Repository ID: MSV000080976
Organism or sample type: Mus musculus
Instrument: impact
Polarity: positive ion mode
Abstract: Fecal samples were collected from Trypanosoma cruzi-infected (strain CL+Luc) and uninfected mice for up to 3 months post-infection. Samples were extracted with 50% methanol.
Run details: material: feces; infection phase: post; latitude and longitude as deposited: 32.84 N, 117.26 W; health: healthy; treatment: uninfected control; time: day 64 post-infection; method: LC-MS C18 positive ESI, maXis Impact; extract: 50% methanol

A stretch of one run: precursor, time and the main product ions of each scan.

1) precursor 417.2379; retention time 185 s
72.087 57
86.102 75
102.060 29
120.085 46
129.106 47
132.107 43
141.070 77
143.123 34
158.097 34
159.081 100
168.080 27
170.065 32
186.091 57
187.075 73
187.111 35
201.127 47
215.142 51
231.173 40

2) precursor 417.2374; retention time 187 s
72.086 38
86.102 100
110.076 29
120.085 34
129.106 25
136.080 23
141.070 51
143.122 49
147.118 25
157.138 24
159.081 71
171.116 24
173.133 63
187.075 52
187.111 28
201.128 48
215.143 37
231.174 23

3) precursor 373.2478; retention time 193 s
84.050 20
84.085 21
86.101 100
110.074 28
120.085 31
129.069 48
129.106 28
130.091 20
132.106 21
136.079 32
143.122 62
159.095 19
171.115 28
172.090 20
196.148 61
197.132 51
214.158 43
243.091 89

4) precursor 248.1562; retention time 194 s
84.086 14
91.059 8
103.059 6
104.066 5
107.054 19
112.116 26
113.076 12
119.054 6
120.061 10
129.143 6
131.054 11
155.122 60
179.089 6
182.076 8
207.084 6
210.071 15
225.094 100
226.097 15

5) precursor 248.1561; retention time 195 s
84.086 14
91.059 11
103.059 7
107.054 12
112.116 24
113.075 12
119.053 7
120.061 10
129.143 5
131.054 10
155.122 62
179.089 7
182.076 7
197.100 6
207.084 6
210.071 16
225.094 100
226.098 15

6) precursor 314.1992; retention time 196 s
70.072 32
84.050 9
84.086 10
86.102 100
102.059 10
110.075 17
116.074 14
120.084 15
136.079 11
140.085 14
158.097 25
159.096 10
170.122 10
175.123 59
197.131 11
215.142 31
255.148 50
272.175 40

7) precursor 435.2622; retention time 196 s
70.071 29
72.087 23
86.102 100
120.085 36
129.106 36
130.090 19
147.117 25
173.132 25
185.169 100
199.111 81
204.138 66
215.142 23
227.106 98
301.154 34
318.180 54
329.185 37
340.187 19
431.263 30

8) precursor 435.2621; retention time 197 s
70.072 31
72.086 24
84.086 24
86.102 100
120.085 53
129.107 45
130.091 22
147.117 27
185.169 83
187.111 18
199.111 86
204.138 66
215.142 48
227.106 98
301.154 33
318.180 48
329.186 41
431.264 27

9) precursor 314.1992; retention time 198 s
70.071 15
84.086 8
86.102 100
110.076 23
116.074 6
120.085 22
129.106 9
130.068 10
130.090 10
136.079 6
156.080 9
157.138 70
158.097 5
159.095 6
175.123 19
215.142 6
255.147 9
272.173 7

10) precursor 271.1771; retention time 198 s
84.086 16
107.054 100
108.057 7
112.117 36
113.075 12
121.069 7
129.142 7
133.069 5
135.048 18
148.055 9
150.072 49
151.077 9
155.122 49
163.079 21
165.094 22
191.074 40
206.121 12
229.205 5

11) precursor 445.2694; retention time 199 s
70.071 31
86.102 100
110.076 18
120.085 38
132.106 30
136.080 36
141.105 18
155.086 18
186.127 22
187.113 31
200.143 29
201.128 27
203.142 17
214.123 18
215.142 94
229.123 20
229.158 98
243.138 41

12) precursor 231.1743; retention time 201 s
72.087 100
86.101 26
132.105 11

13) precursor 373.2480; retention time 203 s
84.049 23
86.101 100
101.075 12
120.085 12
129.070 23
132.105 23
141.070 12
152.111 16
169.137 12
196.148 67
197.132 79
214.158 26
215.143 17
224.142 13
242.152 30
243.136 15
245.188 12
355.238 12

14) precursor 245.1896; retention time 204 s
72.087 65
84.085 10
86.101 100
91.060 18
105.074 10
112.116 8
119.089 72
120.090 7
133.105 22
135.119 11
137.100 36
146.121 70
155.121 18
161.100 26
165.094 17
179.109 14
210.073 7
225.092 31

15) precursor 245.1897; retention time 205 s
72.087 35
84.084 7
86.102 47
91.059 25
117.074 12
119.090 100
120.090 8
125.064 7
133.105 35
137.101 56
146.122 28
147.085 9
155.122 12
161.100 25
165.094 13
179.110 14
189.094 7
225.094 16

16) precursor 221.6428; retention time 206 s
107.053 100
108.057 7
116.053 5
121.069 5
134.064 9
144.048 14
148.043 6
162.058 66
163.062 7
206.121 21

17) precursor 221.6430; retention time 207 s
107.054 27
116.054 8
134.064 12
144.048 21
148.043 6
162.059 100
163.062 9
206.121 5

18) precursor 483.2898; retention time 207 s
70.071 33
86.101 52
120.085 45
136.080 73
147.117 37
169.137 45
185.096 61
187.148 53
195.116 27
197.133 56
213.090 55
246.184 35
294.184 50
296.127 60
314.137 35
393.251 26
442.306 39
481.264 100

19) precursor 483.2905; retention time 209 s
70.071 31
86.101 79
110.075 35
120.086 58
129.107 30
136.080 100
147.117 35
169.138 39
185.096 56
187.148 50
197.132 50
211.147 29
213.090 48
229.159 35
294.184 40
296.126 53
442.302 35
481.262 40

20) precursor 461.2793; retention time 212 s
70.071 20
72.087 22
86.101 100
120.085 62
136.080 73
150.063 23
155.122 21
173.132 26
185.168 69
200.143 30
201.126 28
207.117 19
213.163 40
215.142 58
228.138 19
229.158 41
249.128 25
263.143 32

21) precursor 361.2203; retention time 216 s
70.071 19
84.049 14
86.102 56
110.075 100
120.085 28
136.079 9
149.064 15
166.065 40
178.138 16
197.132 22
201.127 12
209.085 14
215.143 12
223.160 16
229.158 43
234.127 19
235.122 19
251.153 28

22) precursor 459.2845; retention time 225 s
72.087 26
86.102 98
102.059 16
120.085 41
129.107 17
136.079 19
143.122 27
159.096 19
183.118 17
187.112 42
200.143 43
201.127 100
215.105 26
215.143 23
229.123 27
229.158 18
242.152 17
263.142 26

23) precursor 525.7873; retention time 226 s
86.101 92
110.076 76
120.085 60
136.080 64
141.106 21
147.080 19
155.122 41
183.116 28
185.168 19
197.132 29
200.143 100
201.127 29
215.143 45
229.158 35
235.122 20
244.132 82
263.141 34
284.166 21

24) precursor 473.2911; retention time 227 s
86.102 14
101.076 4
116.075 31
120.085 46
169.137 6
187.148 100
215.142 29
229.158 14
263.142 33

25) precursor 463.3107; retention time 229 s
72.086 26
86.102 87
110.075 30
116.075 32
120.085 100
136.080 58
147.116 36
158.103 54
159.096 41
173.133 88
185.168 39
201.127 54
203.124 78
216.100 28
229.158 26
263.143 27
377.141 39
458.301 28

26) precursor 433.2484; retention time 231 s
70.071 14
72.087 10
86.101 42
110.076 15
113.075 10
116.075 21
120.084 100
129.106 12
130.068 10
136.078 9
143.122 43
159.096 18
171.116 11
177.106 16
217.139 17
229.158 69
230.159 10
263.142 12

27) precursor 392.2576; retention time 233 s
86.101 100
87.105 6
110.075 7
120.084 22
130.069 26
132.085 23
136.079 6
144.084 13
159.095 65
160.099 8
166.089 8
170.064 19
180.105 17
188.074 11
199.183 39
227.178 7
245.095 8
279.172 9

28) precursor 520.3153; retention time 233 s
86.102 85
116.075 23
120.085 100
136.079 28
143.121 73
147.117 22
159.095 37
171.116 70
199.111 36
199.183 49
211.147 30
218.105 43
227.106 53
263.142 36
270.183 38
277.121 25
318.179 30
386.186 72

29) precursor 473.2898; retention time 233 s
70.070 18
86.101 61
116.074 23
120.085 42
141.105 14
155.122 16
172.119 16
183.117 17
187.148 46
200.142 72
201.126 34
215.143 22
217.140 29
228.137 25
229.122 21
229.157 100
230.160 13
263.141 26

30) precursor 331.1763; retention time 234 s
81.074 6
86.102 18
110.076 10
119.089 6
120.083 15
123.048 7
136.078 9
146.121 8
157.104 10
157.139 9
159.094 9
172.138 9
185.089 6
225.095 5
259.155 75
260.155 11
285.189 9
331.175 100

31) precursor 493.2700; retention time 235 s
70.071 10
86.102 32
110.076 13
120.085 100
145.065 87
159.096 10
180.105 13
187.111 19
188.096 10
201.126 32
205.136 26
215.105 14
215.141 10
229.158 10
235.110 33
263.106 17
263.142 33
279.173 12

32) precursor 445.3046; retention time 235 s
86.102 40
107.053 13
120.085 35
130.127 23
136.080 30
159.096 21
171.153 14
173.132 26
185.169 26
201.126 11
206.121 100
207.125 11
213.163 23
231.173 9
245.189 12
278.178 22
295.204 38
377.216 12

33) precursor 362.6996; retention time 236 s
84.086 14
86.102 17
110.076 12
120.085 100
121.090 11
130.071 14
130.090 20
132.085 12
147.096 15
147.117 25
159.096 37
169.136 12
175.091 23
187.090 13
187.148 36
272.175 12
278.157 14
346.204 17

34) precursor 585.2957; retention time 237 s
116.075 5
120.085 9
122.064 9
126.059 4
138.059 11
166.054 100
167.057 9
251.143 4
295.168 22
541.268 9
585.295 43

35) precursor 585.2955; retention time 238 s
86.102 4
116.076 5
120.085 13
122.064 7
126.059 6
138.059 12
166.054 100
167.056 11
251.142 5
295.168 24
296.171 5
323.164 4
541.269 11
585.294 50

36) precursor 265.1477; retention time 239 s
91.058 11
97.032 15
105.075 11
107.055 10
117.076 11
119.090 9
123.085 27
131.089 10
141.096 14
145.104 10
149.063 11
151.079 10
159.123 11
165.094 11
167.111 100
173.136 10
201.132 18
247.137 9

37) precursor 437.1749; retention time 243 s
86.102 13
110.077 5
120.085 13
181.055 6
185.167 4
206.122 9
263.085 7
346.076 5
348.089 5
349.071 12
366.100 10
378.099 100
379.103 25
420.147 42
421.152 11
435.196 5
435.235 5
437.175 11

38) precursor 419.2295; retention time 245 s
86.101 9
110.075 5
120.085 7
159.097 10
181.054 4
347.206 100
348.209 18
419.227 79

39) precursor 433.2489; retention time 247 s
84.086 18
86.102 40
120.085 100
129.107 66
130.069 33
141.105 32
144.083 17
159.095 66
175.090 22
185.170 14
235.111 99
263.142 85
264.145 17
301.154 24
361.186 81
362.187 16
378.098 25
420.148 12

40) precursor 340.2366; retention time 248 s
86.100 7
91.060 7
103.080 30
107.054 10
110.076 12
111.082 7
120.083 9
130.070 39
131.074 100
132.074 7
133.106 7
136.081 9
147.120 6
164.074 6
164.118 6
182.085 19
217.072 8
273.170 50

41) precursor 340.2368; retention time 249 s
86.102 15
103.080 17
105.072 10
107.054 9
110.076 7
120.085 9
130.069 25
131.074 100
132.078 7
136.079 11
140.073 9
147.121 12
154.089 8
166.090 8
182.085 11
217.075 9
271.151 19
273.171 41

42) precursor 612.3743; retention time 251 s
86.101 28
157.137 57
185.132 28
187.147 27
215.141 27
227.106 18
229.158 76
242.153 46
270.185 16
272.163 56
337.255 29
462.268 100
463.274 19
466.235 48
467.241 32
468.249 17
480.280 23
591.320 16

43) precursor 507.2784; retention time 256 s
86.102 9
116.076 10
119.089 9
120.085 35
126.025 24
175.152 8
185.135 9
203.147 12
213.163 15
214.165 8
221.157 28
229.156 9
263.142 11
381.274 10
382.260 38
383.264 14
435.258 30
507.276 100

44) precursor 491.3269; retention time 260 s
72.086 9
86.102 56
116.075 6
120.084 28
166.090 17
184.077 31
185.168 100
186.172 11
199.184 16
213.163 66
214.166 11
227.178 8
233.167 14
261.162 7
263.143 7
279.173 32
280.177 7
293.213 5

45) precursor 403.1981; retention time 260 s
120.087 4
273.168 8
331.175 100
332.179 18
345.188 12
403.197 71

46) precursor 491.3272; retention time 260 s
72.087 14
85.034 7
86.102 74
116.076 11
120.085 39
166.090 21
184.077 45
185.168 100
186.172 13
199.184 23
213.164 75
214.166 9
227.181 9
233.167 15
275.203 7
279.173 36
280.176 9
293.214 11

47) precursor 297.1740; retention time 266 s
83.093 15
110.065 39
124.080 75
125.087 27
126.096 15
136.080 26
162.095 19
164.073 56
180.107 15
211.124 48
212.131 25
225.140 33
269.132 15
270.142 29
271.144 28
283.143 25
285.163 100
286.163 17

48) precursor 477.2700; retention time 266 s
116.075 4
120.086 10
133.107 3
187.148 7
215.145 4
229.077 4
333.174 5
351.184 12
369.199 6
405.247 80
406.248 21
433.158 4
475.276 3
477.268 100

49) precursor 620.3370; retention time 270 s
206.121 100
207.123 15
277.193 76
278.197 14
373.177 26
454.272 78
455.271 30
464.219 10
466.234 51
467.240 34
468.250 19
472.282 61
473.285 26
484.252 12
502.264 12
520.270 14
591.317 20
620.337 30

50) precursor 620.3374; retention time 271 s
148.008 16
206.121 41
250.110 100
277.195 30
363.193 40
373.178 56
391.187 26
454.272 29
464.221 28
465.227 24
466.235 95
467.240 37
468.251 20
472.282 22
502.259 17
520.270 17
591.319 31
620.341 17

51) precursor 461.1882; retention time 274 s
84.049 16
86.101 14
116.075 18
120.085 44
130.054 29
136.066 19
137.063 19
148.062 24
228.050 21
286.184 24
304.193 65
364.144 20
372.153 14
373.148 15
418.278 13
459.238 12
459.276 16
461.184 100

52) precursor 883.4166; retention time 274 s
250.147 9
267.173 7
298.109 6
315.138 19
323.094 62
324.097 13
422.162 14
437.173 6
439.189 52
440.191 13
493.198 11
589.256 16
590.261 7
615.234 9
617.250 100
618.254 36
619.256 8
883.414 11

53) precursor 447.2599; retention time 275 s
95.090 4
110.075 10
124.080 10
133.036 5
134.031 9
140.111 12
156.080 5
253.194 6
351.189 5
375.237 100
376.240 20
377.244 4
447.259 97

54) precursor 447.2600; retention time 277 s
110.076 6
124.080 6
136.067 4
140.112 7
156.081 4
375.238 100
376.240 24
447.258 90

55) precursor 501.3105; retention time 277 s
86.101 8
98.102 23
116.074 15
120.086 4
132.085 9
134.101 15
217.174 48
218.177 8
229.158 7
245.168 100
246.171 17
273.163 52
274.166 11
345.146 5
498.320 4

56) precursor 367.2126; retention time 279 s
107.089 5
120.086 4
121.105 3
135.085 3
136.082 6
137.062 3
145.103 4
147.121 5
163.077 3
177.095 3
187.149 3
201.101 3
225.120 4
229.160 4
263.087 8
349.189 3
365.195 7
367.210 100

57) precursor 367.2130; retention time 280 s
93.076 4
105.074 6
110.075 9
120.085 7
133.106 7
135.122 4
139.113 4
151.116 5
156.078 4
169.105 4
171.121 5
201.168 4
263.084 10
333.255 3
351.181 5
365.199 9
365.243 4
367.212 100

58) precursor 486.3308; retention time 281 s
110.074 12
120.085 10
131.074 48
156.081 13
180.105 11
183.120 9
233.165 11
331.165 31
332.171 10
351.183 11
359.161 100
360.168 36
369.198 16
369.243 11
419.262 84
484.200 10
484.244 9
484.281 17

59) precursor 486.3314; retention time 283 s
131.074 6
133.105 4
137.063 6
145.106 5
259.171 5
321.117 5
331.167 9
335.238 12
353.250 34
354.251 8
359.162 28
360.165 6
371.260 100
372.261 20
419.264 9

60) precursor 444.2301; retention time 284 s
86.101 9
135.122 7
136.065 7
137.064 100
138.068 10
159.119 7
176.052 8
179.074 7
206.119 9
243.213 19
250.146 26
267.174 17
319.062 13
351.089 29
352.093 11
367.180 7
375.237 21
426.247 8

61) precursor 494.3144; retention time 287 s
134.065 25
136.080 18
161.064 19
186.151 21
204.070 20
245.156 37
258.188 53
287.166 48
304.191 18
312.198 100
313.186 41
330.209 77
331.083 24
331.213 24
376.215 36
412.287 24
419.263 23
491.285 24

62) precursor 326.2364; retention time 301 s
81.075 13
86.101 100
91.059 16
93.074 41
105.075 23
107.090 34
117.074 21
119.089 12
131.090 23
132.106 60
133.105 78
135.084 15
135.121 47
149.136 40
151.115 29
153.133 15
159.121 35
177.131 34

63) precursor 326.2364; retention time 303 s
79.060 22
86.102 100
91.060 20
93.075 31
105.074 11
107.090 32
117.076 12
119.090 13
131.090 17
132.105 51
133.106 62
135.122 41
149.137 42
151.115 24
153.133 13
159.121 38
177.131 24
309.172 11

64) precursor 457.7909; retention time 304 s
109.106 5
121.105 5
131.074 13
145.103 5
147.121 8
149.099 20
228.050 13
245.155 5
351.187 7
355.269 12
371.217 6
387.237 9
389.253 100
390.255 13
431.265 7
445.207 6
447.243 7
455.255 11

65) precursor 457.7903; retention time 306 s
131.074 20
135.119 9
147.122 17
149.100 49
149.136 10
159.121 9
228.051 15
351.186 22
353.203 10
355.262 10
363.217 17
371.218 22
387.237 17
389.252 100
447.246 12
455.264 25
455.321 10
456.268 16

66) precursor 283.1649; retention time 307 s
93.075 10
95.091 13
105.076 12
119.088 11
133.106 11
145.107 10
147.120 10
157.104 10
159.121 14
187.110 19
196.111 11
197.112 13
200.118 16
206.117 41
215.123 62
224.129 100
233.132 20
271.122 11

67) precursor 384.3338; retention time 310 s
72.087 16
81.074 6
93.075 6
95.089 7
105.076 6
109.105 6
119.089 4
121.105 9
133.104 6
135.121 7
147.120 7
330.284 5
348.291 100
349.293 27
365.318 48
366.321 15

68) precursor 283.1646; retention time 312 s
95.090 12
105.075 14
107.091 11
119.089 8
121.105 8
159.120 17
190.098 9
191.107 9
196.100 13
197.113 11
200.117 10
203.105 9
206.118 34
215.123 64
224.127 100
233.132 24
269.107 15
271.122 9

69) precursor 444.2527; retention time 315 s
120.086 4
121.105 5
122.064 21
124.079 13
138.095 100
139.098 8
140.110 20
159.120 4
207.152 15
235.147 6
251.179 45
252.181 9
253.191 5
279.173 7
355.262 5
444.249 19

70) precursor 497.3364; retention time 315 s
103.080 31
121.106 15
131.074 100
132.076 16
149.100 54
149.134 9
150.105 8
161.138 10
189.129 26
203.146 11
337.252 9
355.267 12
417.237 10
447.250 11
462.269 10
464.284 14
494.270 9
495.302 18

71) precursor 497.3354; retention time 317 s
103.080 10
131.074 48
135.121 10
149.099 100
150.104 9
159.123 9
189.130 35
191.111 10
203.147 10
333.149 15
335.155 15
337.252 8
351.163 20
355.264 8
383.295 10
441.337 7
462.259 10
495.304 8

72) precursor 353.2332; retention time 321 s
107.089 13
121.107 15
131.091 12
133.104 12
135.122 14
145.106 19
147.123 15
149.138 12
159.121 15
161.137 15
179.037 41
281.229 11
299.240 33
300.240 11
335.190 47
336.194 11
351.214 14
353.230 100

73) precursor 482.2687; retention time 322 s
86.102 6
158.100 10
160.080 5
169.137 5
176.111 23
188.148 9
241.157 4
245.167 5
279.173 4
289.194 23
290.197 6
317.181 25
318.184 4
335.192 100
336.194 12
353.202 63
354.206 8

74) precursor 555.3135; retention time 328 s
85.034 20
119.089 4
122.031 5
130.091 12
131.091 3
133.105 5
144.106 11
164.041 4
183.067 7
189.167 7
203.183 6
274.114 7
277.092 3
333.207 22
334.211 6
378.265 4
394.299 3
555.311 100
